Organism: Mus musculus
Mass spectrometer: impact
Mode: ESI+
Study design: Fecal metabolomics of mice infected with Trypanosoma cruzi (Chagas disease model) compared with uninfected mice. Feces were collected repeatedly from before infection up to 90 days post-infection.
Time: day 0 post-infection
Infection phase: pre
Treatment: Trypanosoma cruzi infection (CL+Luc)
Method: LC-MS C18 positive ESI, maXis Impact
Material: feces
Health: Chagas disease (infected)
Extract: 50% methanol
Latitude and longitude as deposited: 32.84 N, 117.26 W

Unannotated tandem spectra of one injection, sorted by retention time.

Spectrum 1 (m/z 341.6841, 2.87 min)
70.0712:5.1 86.1027:17.7 110.0767:100.0 120.0845:5.1 159.0833:5.0 162.0600:46.2 221.1095:7.9 235.0863:5.4 249.1004:7.7 252.1122:7.5 253.0935:7.6 267.1129:7.0 306.1225:14.2 324.1333:12.6

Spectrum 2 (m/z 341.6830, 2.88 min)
86.1034:18.1 110.0765:100.0 111.0775:6.0 156.0821:5.1 159.0809:6.1 162.0596:32.4 207.0929:6.2 221.1073:7.9 249.1023:6.9 252.1132:7.3 253.0984:9.3 267.1111:5.0 306.1219:15.6 324.1325:12.3

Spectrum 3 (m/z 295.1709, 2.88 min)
70.0720:8.9 86.1034:19.5 107.0547:11.2 110.0754:13.8 119.0398:8.2 120.0487:10.2 120.0850:13.2 129.1065:11.0 130.0708:10.1 130.0916:10.4 136.0678:100.0 150.0816:8.8 162.0455:33.6 175.1230:9.3

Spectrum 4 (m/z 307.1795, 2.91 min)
70.0717:100.0 84.0869:14.6 86.1017:11.1 110.0766:21.7 112.0923:86.7 137.0636:40.7 146.0316:14.0 170.0988:10.9 175.1237:11.9 203.0366:22.8 221.0472:12.3 264.2127:15.6 305.1580:11.3 307.1788:20.2

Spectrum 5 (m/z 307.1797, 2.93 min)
70.0719:100.0 84.0874:19.1 86.1024:15.0 110.0775:18.6 112.0920:77.4 120.0865:8.3 130.0695:7.0 130.0903:7.6 137.0645:38.9 159.0948:6.9 162.0594:7.3 203.0371:8.4 221.0505:9.8 307.1813:14.2

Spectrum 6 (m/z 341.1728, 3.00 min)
86.1025:26.0 108.0495:45.0 110.0765:28.6 116.0754:15.6 122.0649:16.9 126.0595:19.7 138.0616:16.5 162.0599:100.0 162.1082:18.0 166.0540:41.4 188.0860:27.4 297.1474:32.1 322.1427:55.2 341.1708:21.9

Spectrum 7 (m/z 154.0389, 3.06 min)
91.0624:6.0 95.0579:5.5 102.0526:17.3 103.0491:5.6 104.0545:6.0 105.0514:7.4 128.0543:81.3 129.0621:100.0 130.0697:32.0 132.0502:44.7 133.0523:7.6 134.0279:6.3 145.0573:8.4 146.0653:57.1

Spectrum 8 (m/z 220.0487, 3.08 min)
84.0859:5.4 107.0545:25.4 118.0710:8.9 128.0539:29.2 130.0721:5.7 132.0494:7.8 146.0655:100.0 147.0684:9.2 156.0619:13.1 174.0254:8.1 184.0096:19.1 192.0351:7.9 202.0213:28.4 204.0385:9.6

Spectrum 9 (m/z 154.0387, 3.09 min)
56.9730:6.6 77.0443:4.7 102.0526:8.2 104.0549:8.5 117.0630:12.1 128.0540:65.4 129.0617:100.0 130.0674:20.6 131.0752:3.9 132.0498:33.1 133.0576:10.9 144.0486:8.7 145.0558:10.7 146.0651:54.5

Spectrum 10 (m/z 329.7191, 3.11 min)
70.0713:45.9 72.0874:25.3 86.1023:82.9 132.1075:19.9 136.0804:23.0 143.1230:56.6 158.0966:21.6 169.1379:80.1 175.1232:45.8 182.0537:100.0 185.1703:21.4 208.0315:60.3 215.1413:32.3 312.0145:21.7

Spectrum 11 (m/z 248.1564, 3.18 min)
84.0868:14.8 91.0605:8.4 103.0598:6.1 107.0542:19.8 112.1172:23.3 113.0763:12.9 119.0545:7.7 120.0618:9.4 131.0541:11.9 155.1229:56.5 182.0760:7.5 210.0713:14.8 225.0952:100.0 226.0981:13.3

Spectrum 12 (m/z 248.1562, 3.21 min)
84.0868:13.8 91.0598:9.9 107.0543:16.7 112.1174:23.3 113.0759:12.2 119.0544:7.7 120.0620:9.3 131.0543:11.1 155.1228:61.5 179.0896:7.2 182.0768:8.3 210.0714:16.2 225.0950:100.0 226.0982:13.3

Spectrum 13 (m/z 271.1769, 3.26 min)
84.0868:16.8 107.0545:100.0 112.1173:38.2 113.0766:10.5 121.0695:14.1 135.0492:19.6 148.0565:9.6 150.0724:51.0 151.0778:8.7 155.1230:46.6 163.0798:21.7 165.0956:18.7 191.0744:43.1 206.1216:11.4

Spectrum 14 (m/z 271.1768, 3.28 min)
84.0866:20.5 107.0545:100.0 112.1172:35.6 113.0769:11.1 121.0695:8.7 135.0496:15.5 148.0571:8.6 150.0723:51.0 151.0786:8.7 155.1228:51.0 163.0805:16.8 165.0955:22.9 191.0751:40.2 206.1215:12.6

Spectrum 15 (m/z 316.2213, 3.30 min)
84.0875:7.7 85.0343:18.4 86.1022:100.0 87.1049:8.0 109.1068:67.9 110.0760:12.1 120.0867:12.8 130.0707:6.1 136.0791:6.2 144.0865:6.6 144.1053:8.6 157.1388:82.3 158.0989:8.8 316.2190:9.3

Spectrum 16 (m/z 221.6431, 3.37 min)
72.0874:4.3 105.0508:3.2 107.0545:100.0 108.0578:5.9 116.0544:6.4 121.0703:4.7 134.0648:8.3 144.0492:14.2 148.0436:4.5 162.0597:65.0 163.0627:6.0 206.1216:23.9

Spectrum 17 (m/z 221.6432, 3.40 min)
72.0872:3.0 100.0810:2.4 105.0503:3.3 107.0544:100.0 108.0582:6.8 116.0541:2.5 121.0692:3.2 134.0654:3.9 144.0497:5.5 148.0440:2.9 149.0652:2.4 162.0598:26.7 163.0632:2.6 206.1213:18.8

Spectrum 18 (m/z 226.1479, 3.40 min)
79.0602:9.1 81.0754:24.5 95.0554:7.9 105.0757:8.5 107.0903:9.5 109.1061:100.0 110.0779:6.1 110.1091:8.6 123.1212:16.4 165.0267:8.8 167.0735:39.5 168.0793:9.4 174.9891:13.5 184.9727:16.0

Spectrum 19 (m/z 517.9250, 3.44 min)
86.1018:40.4 130.0707:38.7 136.0806:44.2 159.0952:100.0 187.0736:41.3 195.0785:30.4 201.1272:27.1 204.1051:23.5 221.0957:42.9 257.1141:30.0 286.1430:34.0 289.1451:54.6 342.1662:33.5 374.1927:30.1

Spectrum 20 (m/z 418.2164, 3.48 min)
86.1023:12.3 130.0699:35.5 132.0855:41.1 132.1058:12.1 136.0803:9.8 142.0703:10.3 159.0965:100.0 160.0994:15.8 170.0646:54.0 171.0682:10.1 177.1064:13.9 195.0807:13.3 221.0960:15.7 289.1434:17.2

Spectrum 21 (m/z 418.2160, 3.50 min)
86.1030:25.1 110.0757:11.0 120.0849:10.9 130.0696:31.4 132.0860:38.3 132.1070:11.1 136.0802:11.1 159.0962:100.0 160.0957:10.6 170.0643:32.0 187.1508:11.8 195.0803:12.9 221.0966:13.5 289.1448:13.3

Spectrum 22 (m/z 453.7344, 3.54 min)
72.0869:25.2 86.1031:17.7 110.0773:23.2 120.0844:31.3 159.0991:30.8 159.1173:100.0 187.1109:40.7 206.1208:43.2 220.1369:22.7 246.0802:25.4 291.2096:28.2 299.1857:21.7 323.0942:22.6 452.1938:50.7

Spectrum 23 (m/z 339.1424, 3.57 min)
70.0714:26.6 86.1020:28.2 116.0760:39.2 120.0858:100.0 121.0894:33.4 172.0323:34.5 195.0916:23.0 208.0532:26.5 228.1050:21.6 244.1016:23.0 245.1086:62.5 253.1056:32.8 254.1137:43.7 319.0987:23.4

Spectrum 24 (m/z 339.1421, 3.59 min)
86.1024:30.2 110.0750:28.6 116.0756:39.8 120.0850:100.0 121.0890:39.3 172.0324:33.5 190.0423:32.3 208.0509:34.7 228.1065:36.3 245.1085:53.0 251.1076:35.3 253.1049:23.7 254.1137:56.4 319.0966:25.3

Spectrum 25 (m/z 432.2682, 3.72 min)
86.1023:55.9 120.0860:11.7 129.1077:10.4 130.0911:15.1 136.0808:100.0 147.1175:30.2 159.0968:18.4 187.1120:31.2 215.1069:29.2 249.1637:14.1 251.1066:21.4 260.2016:16.8 279.1003:43.6 378.1704:16.8

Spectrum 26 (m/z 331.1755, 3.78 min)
105.0761:3.2 110.0763:3.5 131.0909:4.4 159.1186:2.5 201.1125:3.0 223.1501:2.5 241.2000:2.6 251.1844:3.7 259.1550:100.0 260.1606:12.4 269.1971:4.5 329.1313:2.8 329.2200:2.8 331.1760:90.2

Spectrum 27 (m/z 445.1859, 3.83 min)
86.1021:31.0 110.0768:9.4 120.0858:30.0 130.0703:12.1 136.0802:22.4 159.0959:46.3 170.0658:9.4 173.1318:18.4 185.1690:10.1 206.1211:22.6 216.1065:9.6 297.1831:11.3 377.2182:29.0 445.1851:100.0

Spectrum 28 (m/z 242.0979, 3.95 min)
94.0467:7.1 122.0408:17.6 137.0647:100.0 138.0676:8.6 150.0728:5.2 160.9955:22.6 174.0494:4.5 179.0065:34.9 187.0798:5.9 197.0161:38.5 198.0215:5.0 211.0797:6.5 215.0262:22.5 229.0905:11.4

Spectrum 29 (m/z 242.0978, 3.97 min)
94.0471:5.3 122.0409:14.6 137.0645:100.0 138.0668:5.4 150.0716:5.8 160.9962:23.0 174.0480:5.8 179.0063:34.8 187.0805:5.2 197.0166:35.4 211.0789:9.2 215.0269:22.6 229.0892:11.1 238.0200:4.5

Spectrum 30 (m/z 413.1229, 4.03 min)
86.1040:19.5 110.0761:21.8 120.0863:40.4 133.1077:12.1 137.0653:20.0 157.1048:12.6 159.0956:18.0 218.0589:41.6 250.1475:16.6 357.2506:11.7 393.2292:30.7 395.2403:12.1 411.2376:100.0 413.1215:71.2
